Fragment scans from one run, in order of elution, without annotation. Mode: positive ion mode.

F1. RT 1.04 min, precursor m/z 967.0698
strong (>30%): 922.0077
medium (5-30%): 135.0004 169.0961 265.0813 458.9023 496.6971 585.7973 614.8029 627.0672 630.5565 676.5858 678.7384 689.0572 692.9291 694.8351 704.7209 708.2556 922.0856 922.9368 923.0129 924.0206 924.0663

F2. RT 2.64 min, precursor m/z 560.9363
strong (>30%): 86.0572 112.0503 141.1008 386.6823 512.9241
medium (5-30%): 81.0335 97.0281 99.0560 117.0638 136.0587 148.0920 216.0878 222.0896 258.1225 339.1682 383.1956 396.1812 402.2079 473.2423 492.0659 513.5757 532.7593

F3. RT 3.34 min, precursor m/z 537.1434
strong (>30%): 205.0173 223.0275 241.0385 371.0793
medium (5-30%): 166.0828 197.0467 198.1207 206.0187 207.0091 215.0662 224.0326 225.0210 233.0733 259.0528 372.0812 373.0772 389.0916 407.1090 470.7048
weak (<5%): 177.8877 184.0540 241.1045

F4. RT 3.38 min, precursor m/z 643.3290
strong (>30%): 229.1531
medium (5-30%): 86.0938 87.1094 102.0554 127.0825 132.1032 132.1243 145.0453 211.1427 230.1148 230.1573 231.1594 245.0702 286.1411 287.1368 302.0903 349.1884 361.1534 387.1848 415.1834 619.0842 643.3270

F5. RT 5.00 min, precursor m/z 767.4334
strong (>30%): 437.1917 438.1942
medium (5-30%): 129.1051 266.8775 321.2397 353.2324 376.2639 388.0614 411.2266 426.8350 431.1250 437.2652 439.1860 475.8467 517.1588 518.0723 563.2243 621.9066 631.2710 658.3146 706.3953 718.0875

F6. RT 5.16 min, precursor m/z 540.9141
strong (>30%): 354.9451 379.0317 381.0289 540.9088
medium (5-30%): 121.0296 129.0643 152.9990 169.0598 181.0646 186.9617 196.0833 200.9528 202.9509 210.0693 274.0265 296.1575 299.1006 352.9473 380.0357 382.0334 446.9240 538.9144

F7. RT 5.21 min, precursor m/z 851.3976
strong (>30%): 437.1930 438.2050
medium (5-30%): 110.0687 119.0846 120.0889 145.0931 146.8126 261.1572 263.9401 316.0518 335.2410 408.3331 417.0677 437.2591 438.0034 453.1759 464.0051 567.2599 572.9364 600.5097 773.8459 846.0538

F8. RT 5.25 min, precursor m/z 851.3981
strong (>30%): 437.1942 438.1972
medium (5-30%): 107.9662 177.1064 178.1210 202.0515 225.0796 270.3307 299.0691 391.0075 393.0147 393.1133 440.2111 501.0215 553.7722 598.9665 614.8917 624.8194 661.2040 755.6288 832.0161 834.4490

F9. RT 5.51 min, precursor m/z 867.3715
strong (>30%): 453.1669 454.1722
medium (5-30%): 85.0988 247.2048 288.8655 409.1734 410.1913 426.8186 427.1677 435.8307 437.1916 440.1989 489.0277 545.8815 551.2355 551.8704 558.2818 582.1375 590.8798 624.0450 676.0850 714.7569

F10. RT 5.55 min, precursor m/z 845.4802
strong (>30%): 119.0845 415.2124 437.1933 438.1924
medium (5-30%): 120.1042 230.0876 281.1370 286.1421 304.9730 363.8025 379.1574 416.2104 417.2708 421.0761 434.3088 437.0182 439.2518 442.1068 501.2175 505.1905 808.0131 812.4261

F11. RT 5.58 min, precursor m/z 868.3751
strong (>30%): 453.1681 454.1707
medium (5-30%): 86.0919 223.1304 331.2240 339.2162 341.2145 365.2787 370.9614 398.9005 437.1865 437.2715 454.2174 455.1673 473.1963 582.7271 589.1218 595.5271 623.1907 635.6031 659.1253 727.0959

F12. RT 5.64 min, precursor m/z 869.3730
strong (>30%): 437.1936 438.1968 453.1679 454.1712 455.1667
medium (5-30%): 204.1026 245.0810 265.1884 274.2079 293.2063 303.1361 308.0043 348.9359 438.2535 456.1836 456.8951 469.3001 492.9965 590.1505 658.6821 676.9796 717.3049

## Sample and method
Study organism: Pseudomonas aeruginosa group
Instrument: maXis
Run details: material: sputum culture in artificial CF medium; setting: pH 6.5
Study: WinCF pH Experiments
